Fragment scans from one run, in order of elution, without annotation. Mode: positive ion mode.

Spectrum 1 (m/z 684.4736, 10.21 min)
m/z (Th)  I
527.157  6
684.475  100

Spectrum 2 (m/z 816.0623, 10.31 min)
m/z (Th)  I
117.090  3
175.133  4
184.074  82
185.075  8
233.172  4
337.104  4
505.339  7
563.378  5
679.465  5
812.609  4
813.622  5
814.554  17
816.063  100

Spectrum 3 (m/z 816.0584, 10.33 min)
m/z (Th)  I
184.074  78
185.076  9
447.294  7
563.376  3
621.419  3
737.504  4
812.620  6
813.606  4
814.554  19
816.063  100

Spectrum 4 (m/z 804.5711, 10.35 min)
m/z (Th)  I
117.091  7
146.983  6
175.132  5
184.075  100
185.078  5
195.088  4
389.254  4
447.297  5
505.339  4
627.542  5
633.507  31
634.510  18
751.526  7
801.546  4

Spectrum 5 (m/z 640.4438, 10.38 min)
m/z (Th)  I
133.085  7
640.445  100

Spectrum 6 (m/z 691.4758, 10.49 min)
m/z (Th)  I
117.091  9
175.139  5
233.178  6
355.290  5
527.162  5
688.120  31
688.452  45
688.783  21
689.122  15
689.214  11
689.467  9
689.802  5
691.482  100

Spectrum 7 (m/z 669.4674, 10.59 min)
m/z (Th)  I
117.095  4
355.282  7
523.480  8
667.406  19
669.471  100

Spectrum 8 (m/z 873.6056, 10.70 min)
m/z (Th)  I
117.091  4
157.121  2
186.126  6
215.146  2
233.175  4
331.194  2
339.181  2
447.294  4
505.327  4
563.384  5
564.392  2
621.415  3
622.430  2
679.458  4
737.504  3
795.547  4
871.130  2
873.603  100

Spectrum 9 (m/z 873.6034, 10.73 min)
m/z (Th)  I
99.082  4
117.092  5
175.138  3
186.126  6
389.246  3
447.293  4
448.299  2
505.326  3
506.336  2
563.373  5
621.418  8
622.425  3
679.473  5
737.500  5
793.545  3
853.584  4
854.601  2
873.602  100

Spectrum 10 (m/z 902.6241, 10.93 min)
m/z (Th)  I
99.083  2
117.091  4
157.109  2
186.126  5
215.150  4
233.173  2
302.207  2
389.256  3
447.286  3
505.341  5
563.380  3
621.424  4
679.464  4
737.510  3
795.549  3
823.068  2
853.597  2
902.624  100

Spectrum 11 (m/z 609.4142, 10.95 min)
m/z (Th)  I
236.240  46
237.241  7
254.247  10
438.294  5
609.414  100

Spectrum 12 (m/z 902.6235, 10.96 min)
m/z (Th)  I
117.089  3
175.134  4
215.154  2
389.253  2
447.299  3
505.303  2
505.339  2
563.381  5
621.413  4
679.462  3
680.468  2
737.505  4
738.516  1
795.544  2
853.587  2
900.140  1
900.655  2
902.625  100

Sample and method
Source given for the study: food metagenome
MS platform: maXis
Method: C18 reverse phase UHPLC, ESI positive, Bruker maXis impact HD
Setting: solid material, frozen
Food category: food_source_plant
Material: Lentils_dry_cooked_NS_as_to_fat_added_in_cooking
Extract: ethanol-water (19:1)
Project: GFOP - Food - Beverage - Data set 1
